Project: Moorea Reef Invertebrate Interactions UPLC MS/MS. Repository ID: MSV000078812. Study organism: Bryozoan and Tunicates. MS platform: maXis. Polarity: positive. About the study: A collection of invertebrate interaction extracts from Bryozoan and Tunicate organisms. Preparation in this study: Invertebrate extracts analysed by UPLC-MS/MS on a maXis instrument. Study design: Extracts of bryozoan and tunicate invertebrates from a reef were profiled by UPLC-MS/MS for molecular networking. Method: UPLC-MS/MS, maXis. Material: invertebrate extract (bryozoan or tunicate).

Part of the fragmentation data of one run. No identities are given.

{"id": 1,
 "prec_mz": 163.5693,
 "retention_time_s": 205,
 "peaks": {"64.896": 24,"88.959": 24,"97.959": 32,"97.991": 23,"103.023": 27,"103.954": 26,"105.071": 25,"106.076": 27,"106.967": 36,"116.061": 26,"122.101": 23,"123.002": 28,"124.067": 26,"124.974": 79,"129.093": 27,"133.980": 100,"134.943": 24,"155.058": 28}}

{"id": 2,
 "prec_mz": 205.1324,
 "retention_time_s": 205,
 "peaks": {"100.956": 22,"120.953": 63,"133.981": 26,"138.967": 28,"151.006": 24,"152.945": 24,"153.953": 39,"156.971": 100,"156.989": 28,"167.954": 33,"172.961": 27,"173.927": 26,"174.981": 37,"176.975": 51,"177.996": 26,"178.942": 31,"184.970": 28,"196.060": 30}}

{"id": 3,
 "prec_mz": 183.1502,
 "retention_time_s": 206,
 "peaks": {"88.956": 39,"102.959": 44,"111.963": 42,"112.948": 38,"115.968": 57,"121.031": 36,"124.974": 100,"133.976": 40,"134.029": 50,"134.945": 55,"142.955": 40,"142.985": 79,"152.958": 44,"154.957": 37,"156.983": 42,"164.016": 53,"172.963": 38,"174.992": 45}}

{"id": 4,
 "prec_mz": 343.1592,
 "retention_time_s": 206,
 "peaks": {"170.077": 72,"174.053": 79,"187.023": 88,"196.910": 72,"206.877": 71,"275.894": 62,"290.900": 88,"294.879": 64,"299.098": 62,"300.900": 80,"308.039": 71,"309.181": 62,"311.873": 87,"312.123": 67,"313.114": 67,"331.389": 100,"331.907": 74,"332.215": 84}}

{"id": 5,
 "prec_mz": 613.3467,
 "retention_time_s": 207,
 "peaks": {"134.084": 7,"225.158": 7,"263.102": 13,"402.220": 11,"413.175": 12,"426.998": 12,"427.212": 10,"459.317": 11,"464.956": 7,"488.791": 9,"502.389": 10,"502.808": 10,"506.592": 7,"536.795": 10,"580.286": 10,"602.486": 6,"611.267": 13,"613.340": 100}}

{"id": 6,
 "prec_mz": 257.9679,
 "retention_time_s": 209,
 "peaks": {"112.112": 35,"130.065": 100,"131.066": 34,"133.985": 31,"145.106": 39,"152.948": 32,"171.020": 32,"198.919": 31,"199.999": 34,"200.928": 52,"201.895": 32,"201.926": 33,"216.923": 41,"229.928": 40,"234.879": 35,"234.945": 36,"235.948": 31,"255.949": 47}}

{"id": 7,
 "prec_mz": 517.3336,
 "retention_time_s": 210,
 "peaks": {"158.097": 14,"175.112": 10,"215.116": 39,"236.997": 12,"252.921": 13,"260.081": 13,"286.191": 100,"287.196": 24,"287.237": 13,"303.216": 13,"308.688": 12,"342.068": 11,"352.861": 12,"355.413": 21,"369.384": 14,"402.855": 14,"414.798": 10,"454.013": 19}}

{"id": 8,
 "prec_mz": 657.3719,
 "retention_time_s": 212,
 "peaks": {"193.075": 19,"325.195": 21,"412.946": 16,"439.777": 16,"455.838": 9,"457.197": 12,"476.136": 21,"493.805": 11,"512.173": 16,"518.830": 10,"524.736": 22,"534.807": 10,"539.172": 17,"546.782": 17,"569.064": 12,"584.800": 17,"611.052": 12,"657.366": 100}}

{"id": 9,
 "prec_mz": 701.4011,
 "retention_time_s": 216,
 "peaks": {"120.092": 17,"135.058": 20,"236.122": 19,"242.113": 20,"326.203": 17,"400.865": 17,"401.295": 21,"449.831": 26,"510.756": 15,"545.745": 20,"546.298": 22,"568.736": 15,"573.756": 19,"587.766": 14,"589.677": 14,"649.941": 28,"669.780": 15,"701.391": 100}}

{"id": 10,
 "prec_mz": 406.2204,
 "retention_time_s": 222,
 "peaks": {"139.023": 35,"144.073": 30,"161.042": 29,"188.105": 28,"223.927": 30,"244.882": 28,"269.924": 33,"275.977": 32,"312.882": 30,"346.031": 46,"360.815": 30,"361.132": 31,"362.846": 29,"364.904": 37,"388.827": 40,"391.082": 36,"403.714": 28,"406.219": 100}}

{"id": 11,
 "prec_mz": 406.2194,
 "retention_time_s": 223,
 "peaks": {"124.085": 52,"258.986": 38,"268.899": 52,"297.004": 35,"299.006": 44,"300.066": 35,"308.968": 46,"309.073": 37,"327.135": 44,"333.827": 43,"346.242": 58,"359.247": 39,"359.871": 36,"364.234": 42,"367.195": 47,"377.900": 42,"383.193": 37,"406.221": 100}}

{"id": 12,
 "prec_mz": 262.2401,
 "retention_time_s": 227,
 "peaks": {"102.090": 30,"120.989": 33,"126.914": 31,"151.968": 31,"151.987": 29,"152.948": 30,"154.991": 45,"156.173": 30,"191.943": 40,"200.200": 100,"200.927": 35,"200.952": 29,"216.938": 75,"230.930": 33,"233.941": 33,"236.949": 46,"237.101": 29,"254.953": 33}}

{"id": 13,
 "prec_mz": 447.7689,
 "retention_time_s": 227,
 "peaks": {"133.080": 74,"140.066": 70,"144.080": 71,"147.099": 100,"184.078": 70,"288.171": 59,"294.878": 68,"301.890": 77,"335.169": 72,"350.417": 59,"358.189": 71,"368.830": 81,"405.249": 65,"408.121": 62,"414.875": 64,"417.939": 84,"431.205": 61,"446.193": 74}}

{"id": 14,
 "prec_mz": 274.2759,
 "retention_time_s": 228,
 "peaks": {"106.087": 33,"129.007": 35,"152.953": 34,"156.974": 40,"158.943": 36,"180.916": 29,"192.934": 35,"198.938": 39,"202.956": 29,"205.110": 37,"212.925": 36,"216.940": 78,"234.951": 100,"252.960": 48,"256.262": 29,"261.909": 29,"269.914": 36,"274.273": 71}}

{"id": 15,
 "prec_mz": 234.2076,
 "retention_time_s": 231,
 "peaks": {"77.918": 44,"139.040": 57,"139.112": 51,"144.960": 49,"145.048": 45,"156.976": 62,"168.931": 46,"180.917": 50,"186.185": 100,"192.933": 51,"196.907": 45,"198.928": 52,"200.924": 46,"201.130": 43,"202.118": 50,"216.208": 50,"216.937": 66,"218.938": 97}}

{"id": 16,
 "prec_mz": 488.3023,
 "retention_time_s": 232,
 "peaks": {"97.064": 58,"207.034": 48,"220.101": 47,"240.913": 44,"282.938": 40,"293.885": 37,"313.846": 56,"336.901": 60,"351.158": 46,"360.327": 61,"370.853": 39,"376.814": 47,"382.880": 61,"426.879": 44,"446.859": 66,"470.290": 39,"480.877": 39,"488.300": 100}}

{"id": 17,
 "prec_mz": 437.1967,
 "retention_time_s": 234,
 "peaks": {"111.933": 60,"115.935": 49,"138.000": 56,"186.089": 49,"212.009": 50,"232.138": 59,"232.924": 41,"271.091": 45,"293.868": 56,"308.870": 53,"311.195": 51,"332.817": 54,"336.883": 100,"368.877": 75,"378.873": 47,"380.867": 41,"381.858": 39,"409.030": 39}}

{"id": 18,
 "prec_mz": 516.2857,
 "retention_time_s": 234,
 "peaks": {"133.080": 36,"162.086": 42,"295.295": 31,"306.083": 31,"338.905": 34,"358.265": 53,"377.193": 32,"389.863": 36,"396.924": 36,"415.240": 45,"431.850": 41,"456.291": 31,"501.783": 32,"501.841": 32,"506.727": 38,"507.515": 40,"510.841": 41,"516.280": 100}}

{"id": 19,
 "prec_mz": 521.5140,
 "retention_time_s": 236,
 "peaks": {"136.075": 54,"360.395": 49,"367.345": 55,"371.819": 44,"377.930": 47,"395.487": 49,"442.462": 49,"451.484": 100,"480.969": 45,"487.596": 46,"498.497": 49,"499.028": 42,"499.513": 45,"501.223": 42,"507.497": 57,"507.985": 44,"519.286": 47,"519.776": 43}}

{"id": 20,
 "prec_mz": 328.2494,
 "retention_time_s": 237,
 "peaks": {"63.005": 66,"121.103": 66,"159.036": 100,"168.930": 70,"179.895": 57,"202.936": 80,"216.937": 68,"222.883": 75,"243.042": 71,"249.949": 61,"254.873": 66,"258.899": 57,"266.948": 62,"276.899": 73,"286.883": 61,"297.905": 57,"301.072": 62,"304.915": 62}}

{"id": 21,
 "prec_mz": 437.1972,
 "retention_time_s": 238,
 "peaks": {"110.066": 58,"171.057": 46,"207.054": 59,"231.899": 57,"257.183": 44,"261.890": 55,"268.178": 53,"334.831": 47,"341.833": 53,"350.365": 46,"352.879": 45,"370.907": 56,"379.111": 46,"407.117": 48,"411.233": 56,"413.038": 47,"420.102": 45,"437.194": 100}}

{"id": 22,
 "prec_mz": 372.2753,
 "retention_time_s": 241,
 "peaks": {"169.974": 47,"192.903": 48,"220.142": 41,"230.934": 81,"261.109": 39,"262.090": 47,"268.873": 48,"281.022": 53,"288.246": 33,"310.918": 38,"311.073": 38,"313.230": 33,"324.230": 42,"343.346": 46,"354.884": 33,"356.888": 39,"360.255": 42,"372.279": 100}}

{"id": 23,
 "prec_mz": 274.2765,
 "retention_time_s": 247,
 "peaks": {"106.086": 30,"106.101": 20,"134.943": 38,"170.960": 18,"195.067": 18,"206.891": 18,"212.232": 32,"213.096": 18,"216.940": 18,"217.939": 27,"232.102": 18,"234.952": 81,"248.939": 24,"252.955": 25,"256.261": 46,"256.283": 24,"257.265": 25,"274.273": 100}}

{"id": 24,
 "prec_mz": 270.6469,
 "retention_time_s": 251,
 "peaks": {"81.887": 30,"117.064": 33,"156.974": 38,"172.903": 38,"179.032": 42,"180.959": 31,"188.973": 31,"194.800": 33,"196.046": 38,"196.955": 38,"209.990": 34,"230.933": 100,"244.934": 70,"253.915": 31,"255.973": 41,"256.264": 33,"260.916": 38,"268.279": 33}}

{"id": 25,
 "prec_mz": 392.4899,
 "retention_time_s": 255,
 "peaks": {"92.087": 49,"106.078": 64,"198.003": 58,"230.013": 58,"231.018": 100,"232.015": 59,"239.001": 52,"251.118": 48,"284.832": 52,"321.976": 60,"325.937": 46,"329.842": 45,"333.188": 48,"350.943": 49,"354.894": 49,"356.874": 48,"377.906": 64,"388.181": 50}}

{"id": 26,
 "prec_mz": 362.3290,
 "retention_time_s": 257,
 "peaks": {"105.941": 30,"107.010": 30,"254.105": 31,"255.855": 30,"267.967": 33,"271.885": 42,"274.281": 37,"282.895": 33,"286.133": 31,"291.894": 37,"300.121": 30,"300.288": 100,"302.890": 35,"306.909": 31,"314.203": 31,"323.880": 34,"329.885": 37,"359.248": 37}}

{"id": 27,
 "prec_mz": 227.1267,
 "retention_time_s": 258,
 "peaks": {"97.967": 28,"104.970": 30,"115.033": 29,"120.950": 32,"121.949": 28,"122.968": 30,"138.961": 100,"152.953": 28,"156.972": 84,"157.024": 36,"158.938": 32,"173.933": 32,"174.986": 41,"182.947": 50,"184.971": 28,"192.997": 30,"207.137": 30,"209.083": 43}}

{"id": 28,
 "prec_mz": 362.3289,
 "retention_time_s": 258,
 "peaks": {"134.059": 34,"135.118": 38,"223.924": 35,"243.309": 56,"244.909": 38,"251.916": 51,"256.272": 36,"257.264": 35,"258.928": 39,"300.288": 100,"300.883": 36,"301.295": 43,"302.288": 33,"302.935": 37,"310.925": 45,"312.871": 32,"322.892": 35,"336.908": 36}}

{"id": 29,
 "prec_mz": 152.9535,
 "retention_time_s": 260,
 "peaks": {"114.956": 32,"116.932": 67,"124.069": 39,"131.005": 61,"134.942": 100,"147.034": 18,"152.953": 95}}

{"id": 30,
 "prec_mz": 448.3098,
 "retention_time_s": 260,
 "peaks": {"125.095": 97,"126.854": 73,"161.017": 73,"165.093": 67,"176.109": 100,"179.970": 78,"228.113": 77,"265.142": 75,"268.205": 77,"271.928": 87,"278.955": 87,"287.332": 77,"315.859": 82,"338.265": 63,"339.293": 67,"357.957": 72,"374.929": 88,"390.689": 72}}

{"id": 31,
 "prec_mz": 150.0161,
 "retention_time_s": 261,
 "peaks": {"54.939": 59,"116.003": 47,"116.929": 100,"119.059": 53,"120.077": 29,"129.983": 23,"131.865": 19,"133.071": 44,"134.943": 34}}

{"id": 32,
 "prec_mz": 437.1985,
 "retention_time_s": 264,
 "peaks": {"89.900": 39,"156.028": 100,"227.213": 41,"270.875": 36,"290.917": 56,"295.094": 36,"303.114": 50,"304.138": 60,"306.860": 35,"325.263": 40,"334.856": 39,"336.883": 52,"345.960": 44,"360.851": 36,"379.882": 39,"396.884": 40,"402.895": 35,"437.196": 83}}

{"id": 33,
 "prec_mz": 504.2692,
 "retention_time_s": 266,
 "peaks": {"160.122": 48,"199.065": 38,"245.065": 43,"254.048": 40,"281.158": 58,"299.920": 48,"313.903": 51,"331.364": 49,"351.360": 42,"368.882": 63,"386.900": 42,"389.859": 42,"391.266": 48,"392.050": 42,"394.262": 41,"441.196": 50,"462.837": 48,"504.267": 100}}

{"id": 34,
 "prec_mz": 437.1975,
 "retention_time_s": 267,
 "peaks": {"103.881": 20,"129.052": 19,"230.245": 19,"249.051": 23,"296.246": 19,"313.825": 24,"315.894": 21,"317.150": 22,"322.382": 18,"337.142": 23,"341.907": 22,"351.215": 22,"373.144": 24,"378.914": 19,"386.906": 23,"390.861": 22,"421.117": 21,"437.195": 100}}

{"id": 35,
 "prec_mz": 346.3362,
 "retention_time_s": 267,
 "peaks": {"102.095": 49,"156.924": 52,"172.070": 52,"197.078": 53,"215.177": 51,"226.117": 53,"239.952": 58,"244.132": 68,"250.079": 53,"254.105": 66,"261.913": 65,"278.915": 53,"284.293": 100,"285.309": 76,"290.120": 58,"321.190": 45,"323.225": 51,"328.312": 51}}

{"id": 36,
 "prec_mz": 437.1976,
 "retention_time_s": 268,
 "peaks": {"123.110": 20,"230.118": 22,"245.869": 23,"265.881": 29,"285.871": 26,"298.895": 21,"303.123": 24,"329.879": 32,"344.852": 20,"350.880": 20,"360.869": 25,"371.977": 24,"372.867": 29,"379.933": 23,"382.122": 21,"390.849": 20,"417.233": 24,"437.195": 100}}

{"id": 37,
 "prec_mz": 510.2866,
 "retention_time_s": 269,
 "peaks": {"217.102": 34,"234.140": 30,"262.177": 38,"264.122": 32,"329.896": 45,"333.776": 32,"334.394": 46,"358.005": 48,"376.845": 39,"377.784": 45,"398.968": 31,"429.147": 32,"454.810": 34,"467.190": 31,"486.245": 31,"507.310": 33,"507.785": 33,"510.285": 100}}

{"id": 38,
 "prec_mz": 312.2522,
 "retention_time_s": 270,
 "peaks": {"136.112": 44,"138.965": 41,"204.934": 39,"209.958": 42,"210.881": 39,"228.919": 66,"233.061": 38,"236.865": 44,"246.903": 46,"248.907": 45,"256.887": 50,"258.898": 74,"276.909": 40,"278.915": 46,"290.893": 48,"294.918": 100,"295.916": 41,"296.915": 42}}

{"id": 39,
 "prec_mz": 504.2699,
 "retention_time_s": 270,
 "peaks": {"226.084": 26,"258.045": 26,"341.242": 21,"349.908": 30,"354.368": 22,"359.249": 30,"369.381": 23,"374.867": 26,"376.845": 27,"377.993": 24,"384.872": 22,"409.807": 20,"413.823": 24,"418.819": 23,"434.848": 22,"449.140": 18,"486.271": 25,"504.263": 100}}

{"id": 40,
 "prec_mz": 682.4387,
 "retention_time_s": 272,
 "peaks": {"150.054": 12,"268.244": 12,"340.279": 12,"412.889": 15,"415.686": 16,"430.830": 13,"437.193": 100,"438.195": 35,"439.197": 29,"457.461": 12,"479.862": 15,"505.269": 11,"510.859": 13,"529.590": 11,"534.752": 17,"537.782": 12,"599.114": 11,"605.699": 13}}

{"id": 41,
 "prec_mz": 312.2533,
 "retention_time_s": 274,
 "peaks": {"152.955": 45,"174.894": 40,"188.107": 44,"206.100": 39,"214.868": 42,"215.887": 50,"232.933": 35,"233.115": 35,"251.916": 35,"252.902": 45,"258.890": 54,"258.947": 40,"269.930": 38,"273.882": 35,"276.912": 100,"286.897": 39,"295.911": 37,"312.254": 43}}

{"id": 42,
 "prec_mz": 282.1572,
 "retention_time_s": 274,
 "peaks": {"109.100": 51,"131.007": 72,"143.992": 100,"144.063": 44,"195.150": 52,"200.941": 47,"204.911": 54,"212.102": 65,"213.123": 63,"223.885": 61,"245.137": 54,"250.053": 54,"251.904": 73,"252.905": 44,"253.034": 63,"253.940": 70,"264.145": 94,"279.926": 51}}

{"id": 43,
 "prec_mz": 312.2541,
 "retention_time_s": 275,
 "peaks": {"171.924": 38,"172.817": 33,"188.028": 29,"197.916": 45,"215.099": 30,"233.896": 37,"236.984": 30,"240.929": 40,"260.238": 29,"276.906": 34,"286.904": 34,"290.895": 44,"294.921": 100,"295.932": 37,"296.914": 42,"299.897": 40,"303.916": 38,"312.250": 65}}

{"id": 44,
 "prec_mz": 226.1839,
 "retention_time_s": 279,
 "peaks": {"100.079": 25,"104.957": 15,"106.985": 15,"122.966": 17,"130.007": 15,"138.966": 52,"140.962": 29,"151.988": 17,"156.974": 40,"158.988": 16,"166.963": 22,"174.979": 49,"177.932": 24,"183.030": 22,"184.967": 100,"191.935": 18,"195.094": 23,"200.942": 22}}

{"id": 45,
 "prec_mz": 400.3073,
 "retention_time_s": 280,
 "peaks": {"123.963": 65,"151.150": 82,"156.994": 64,"184.043": 64,"188.965": 86,"220.928": 68,"224.922": 68,"256.880": 77,"258.822": 62,"261.909": 68,"268.872": 65,"291.891": 71,"299.181": 71,"316.820": 65,"316.845": 77,"320.000": 100,"320.865": 64,"323.844": 68}}

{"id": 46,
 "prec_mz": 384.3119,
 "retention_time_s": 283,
 "peaks": {"59.060": 98,"157.096": 70,"209.961": 62,"224.237": 65,"230.928": 80,"253.132": 55,"269.911": 62,"280.902": 60,"295.207": 72,"313.220": 63,"316.944": 68,"330.883": 100,"331.224": 70,"336.916": 67,"340.911": 48,"344.190": 55,"361.930": 55,"372.852": 63}}

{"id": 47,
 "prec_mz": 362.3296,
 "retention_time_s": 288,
 "peaks": {"103.062": 21,"104.923": 19,"106.909": 18,"132.103": 35,"133.105": 18,"137.056": 18,"146.116": 29,"183.229": 23,"230.930": 21,"256.261": 52,"274.288": 18,"300.289": 100,"300.875": 18,"301.293": 48,"310.900": 21,"338.888": 22,"344.314": 24,"362.326": 53}}

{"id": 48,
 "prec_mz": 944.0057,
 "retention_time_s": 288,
 "peaks": {"107.967": 42,"413.992": 39,"417.492": 28,"453.208": 30,"626.183": 33,"661.210": 24,"661.742": 23,"761.241": 55,"762.734": 27,"776.590": 40,"781.225": 42,"782.682": 35,"807.645": 29,"810.219": 27,"812.627": 39,"834.712": 26,"839.609": 14,"943.997": 100}}

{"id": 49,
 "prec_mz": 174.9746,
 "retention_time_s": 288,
 "peaks": {"97.965": 22,"104.956": 32,"106.995": 29,"119.013": 23,"120.954": 21,"128.064": 31,"128.989": 29,"138.948": 73,"139.007": 21,"140.959": 37,"142.989": 34,"145.060": 21,"156.960": 33,"156.982": 26,"157.963": 28,"158.956": 26,"173.002": 26,"174.974": 100}}

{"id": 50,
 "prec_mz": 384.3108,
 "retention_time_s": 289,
 "peaks": {"163.072": 38,"168.992": 46,"175.017": 35,"203.915": 38,"217.066": 35,"237.099": 50,"250.147": 41,"259.917": 44,"260.132": 42,"269.914": 45,"295.206": 45,"311.093": 41,"312.790": 38,"313.226": 39,"318.902": 48,"329.877": 43,"336.908": 39,"384.306": 100}}

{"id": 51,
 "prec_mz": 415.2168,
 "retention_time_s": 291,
 "peaks": {"45.070": 28,"105.069": 19,"117.068": 20,"119.085": 100,"120.092": 24,"121.092": 21,"129.070": 18,"137.095": 17,"150.984": 19,"152.071": 20,"193.193": 21,"199.062": 19,"253.969": 18,"273.116": 20,"274.889": 21,"310.046": 22,"395.203": 23,"413.366": 19}}

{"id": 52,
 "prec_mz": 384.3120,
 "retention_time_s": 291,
 "peaks": {"105.873": 23,"128.112": 30,"147.954": 24,"235.136": 21,"244.051": 20,"245.037": 21,"245.103": 22,"268.967": 21,"301.369": 28,"309.297": 20,"314.210": 20,"318.863": 24,"320.891": 28,"327.876": 24,"337.204": 22,"364.933": 22,"370.727": 20,"384.309": 100}}

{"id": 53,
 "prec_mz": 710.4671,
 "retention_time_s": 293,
 "peaks": {"280.695": 13,"437.193": 100,"437.920": 8,"438.198": 24,"439.200": 11,"439.230": 9,"506.897": 8,"522.987": 14,"523.328": 10,"531.427": 12,"552.512": 11,"558.480": 10,"577.239": 9,"579.712": 10,"580.124": 8,"614.147": 10,"628.380": 13,"636.744": 8}}

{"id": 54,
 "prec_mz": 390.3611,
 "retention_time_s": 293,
 "peaks": {"148.036": 48,"165.940": 57,"185.081": 42,"227.018": 53,"227.105": 40,"266.273": 49,"283.983": 51,"284.312": 62,"285.299": 43,"290.889": 48,"310.925": 45,"311.711": 45,"311.883": 37,"328.315": 72,"329.320": 100,"336.861": 40,"336.916": 37,"343.335": 52}}

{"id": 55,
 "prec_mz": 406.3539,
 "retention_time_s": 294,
 "peaks": {"116.980": 33,"242.915": 33,"256.264": 55,"270.022": 39,"296.836": 32,"297.278": 40,"300.289": 100,"301.235": 42,"301.287": 38,"306.341": 35,"328.889": 42,"336.887": 39,"341.171": 39,"344.312": 84,"344.360": 42,"367.887": 42,"388.337": 38,"406.357": 48}}

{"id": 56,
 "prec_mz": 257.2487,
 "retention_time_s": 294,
 "peaks": {"95.087": 51,"120.081": 45,"138.965": 40,"153.132": 49,"158.928": 46,"170.965": 41,"179.994": 41,"181.103": 41,"187.966": 44,"198.925": 69,"200.930": 99,"208.947": 42,"216.929": 52,"216.961": 41,"218.928": 54,"234.936": 79,"235.957": 41,"252.944": 100}}

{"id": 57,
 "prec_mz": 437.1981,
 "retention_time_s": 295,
 "peaks": {"119.089": 8,"142.122": 6,"185.092": 6,"196.969": 8,"267.973": 6,"271.996": 6,"275.079": 6,"303.122": 18,"324.288": 7,"336.916": 7,"346.912": 7,"347.197": 7,"350.883": 7,"360.864": 8,"364.424": 8,"368.893": 10,"395.349": 8,"437.192": 100}}

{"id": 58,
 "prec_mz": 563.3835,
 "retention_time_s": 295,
 "peaks": {"104.107": 83,"105.111": 78,"133.082": 83,"261.077": 78,"334.977": 80,"337.029": 91,"338.096": 85,"348.856": 94,"368.357": 98,"373.990": 87,"401.810": 74,"409.827": 89,"414.843": 76,"439.810": 74,"449.928": 87,"450.849": 74,"519.382": 100,"559.689": 94}}

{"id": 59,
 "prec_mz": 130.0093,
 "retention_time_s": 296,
 "peaks": {"87.112": 52,"116.931": 100}}

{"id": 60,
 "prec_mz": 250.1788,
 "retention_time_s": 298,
 "peaks": {"81.101": 25,"84.966": 29,"97.999": 28,"98.115": 34,"124.012": 32,"134.940": 25,"149.903": 30,"152.164": 22,"152.943": 21,"153.022": 29,"183.932": 29,"187.905": 35,"198.916": 19,"198.955": 21,"205.911": 20,"208.921": 25,"216.934": 28,"234.952": 100}}

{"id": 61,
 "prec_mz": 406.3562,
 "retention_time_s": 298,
 "peaks": {"132.081": 27,"132.106": 33,"219.028": 29,"233.191": 26,"241.040": 30,"296.257": 73,"300.288": 100,"301.291": 25,"310.827": 25,"323.224": 34,"331.132": 25,"335.147": 25,"340.183": 28,"341.755": 25,"344.326": 23,"348.885": 27,"354.869": 25,"362.876": 23}}

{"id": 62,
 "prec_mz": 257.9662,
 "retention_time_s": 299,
 "peaks": {"107.090": 50,"128.082": 54,"131.084": 45,"133.103": 45,"143.005": 58,"162.007": 40,"195.005": 39,"198.918": 68,"200.921": 80,"211.797": 39,"213.244": 43,"216.932": 100,"217.925": 39,"230.006": 39,"234.954": 75,"236.937": 75,"242.946": 43,"251.978": 43}}

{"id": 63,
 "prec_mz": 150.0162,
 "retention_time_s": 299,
 "peaks": {"103.041": 44,"105.070": 50,"107.071": 100,"116.930": 66,"116.952": 11,"124.841": 35,"133.071": 48,"134.938": 47,"135.104": 45}}

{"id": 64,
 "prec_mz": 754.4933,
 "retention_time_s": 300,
 "peaks": {"164.008": 23,"199.983": 24,"265.154": 25,"273.116": 24,"340.283": 100,"341.282": 22,"374.204": 22,"437.183": 81,"438.205": 19,"442.215": 34,"450.029": 23,"525.792": 32,"553.892": 20,"566.754": 33,"569.812": 20,"633.135": 21,"648.740": 21,"651.163": 19}}

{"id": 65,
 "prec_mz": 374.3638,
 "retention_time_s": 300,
 "peaks": {"77.874": 26,"189.063": 37,"219.084": 28,"220.074": 42,"240.232": 33,"242.234": 39,"256.262": 30,"261.880": 32,"264.145": 39,"281.095": 35,"302.174": 39,"312.324": 54,"313.335": 43,"320.858": 30,"331.885": 41,"356.899": 60,"361.290": 42,"374.364": 100}}

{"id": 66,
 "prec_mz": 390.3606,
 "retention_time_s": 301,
 "peaks": {"114.090": 34,"149.026": 32,"175.015": 37,"178.984": 30,"211.107": 28,"282.879": 38,"284.295": 73,"293.876": 32,"308.308": 33,"321.211": 33,"325.076": 41,"328.150": 37,"328.321": 98,"329.900": 30,"347.887": 28,"359.867": 34,"364.952": 28,"390.357": 100}}

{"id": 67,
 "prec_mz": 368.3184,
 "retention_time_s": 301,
 "peaks": {"98.974": 56,"106.043": 64,"152.982": 68,"163.146": 47,"243.101": 47,"244.033": 79,"263.060": 70,"268.084": 62,"272.219": 62,"290.174": 35,"291.891": 43,"301.905": 52,"309.906": 64,"311.880": 65,"312.154": 49,"352.328": 100,"353.320": 55,"368.313": 75}}

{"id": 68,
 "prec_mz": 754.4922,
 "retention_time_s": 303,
 "peaks": {"215.145": 13,"318.952": 15,"330.347": 16,"337.997": 13,"340.282": 100,"341.287": 33,"342.300": 12,"437.192": 39,"437.252": 23,"440.206": 13,"506.826": 13,"511.331": 12,"518.833": 25,"534.365": 13,"597.279": 23,"613.585": 15,"664.257": 14,"752.536": 17}}

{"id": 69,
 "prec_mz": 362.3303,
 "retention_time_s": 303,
 "peaks": {"120.083": 5,"132.101": 18,"132.125": 5,"212.238": 6,"238.769": 6,"251.855": 5,"255.270": 6,"256.264": 31,"257.267": 20,"266.929": 6,"270.270": 8,"288.874": 5,"295.880": 6,"300.289": 100,"301.290": 34,"302.296": 8,"345.176": 5,"362.328": 43}}

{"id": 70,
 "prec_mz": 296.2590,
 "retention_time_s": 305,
 "peaks": {"106.016": 84,"107.092": 88,"135.081": 93,"136.010": 76,"136.075": 81,"143.036": 93,"149.091": 66,"152.995": 67,"159.021": 100,"160.999": 91,"175.974": 76,"184.073": 83,"232.930": 72,"240.235": 91,"241.949": 83,"257.968": 78,"275.970": 76,"280.901": 59}}

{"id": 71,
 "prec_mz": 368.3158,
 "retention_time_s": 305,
 "peaks": {"102.095": 18,"109.096": 18,"149.110": 18,"151.003": 22,"165.036": 27,"165.080": 18,"194.992": 19,"219.859": 18,"233.012": 20,"254.244": 19,"264.229": 23,"290.286": 26,"334.208": 21,"334.310": 20,"335.312": 20,"342.907": 18,"352.316": 100,"353.320": 18}}

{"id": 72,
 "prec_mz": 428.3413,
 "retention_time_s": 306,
 "peaks": {"119.085": 53,"133.066": 59,"162.086": 51,"275.095": 65,"310.929": 65,"312.379": 51,"336.897": 58,"341.825": 67,"350.685": 56,"350.875": 52,"352.218": 73,"352.976": 59,"362.001": 52,"380.208": 100,"381.217": 56,"392.376": 59,"426.296": 53,"426.822": 67}}

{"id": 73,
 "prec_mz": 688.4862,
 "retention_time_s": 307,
 "peaks": {"140.962": 6,"143.837": 9,"179.917": 6,"185.065": 7,"212.270": 7,"273.839": 7,"274.208": 6,"274.273": 100,"275.277": 48,"276.277": 8,"296.253": 24,"297.263": 13,"324.284": 7,"354.843": 8,"452.814": 8,"490.816": 7,"512.222": 9,"589.271": 7}}

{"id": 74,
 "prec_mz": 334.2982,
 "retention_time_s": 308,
 "peaks": {"104.073": 16,"132.104": 16,"181.098": 20,"210.222": 27,"214.924": 16,"215.928": 21,"242.246": 100,"243.257": 27,"244.259": 15,"257.965": 16,"277.912": 19,"278.935": 15,"286.270": 28,"288.266": 20,"288.293": 21,"294.908": 22,"332.328": 20,"334.302": 15}}
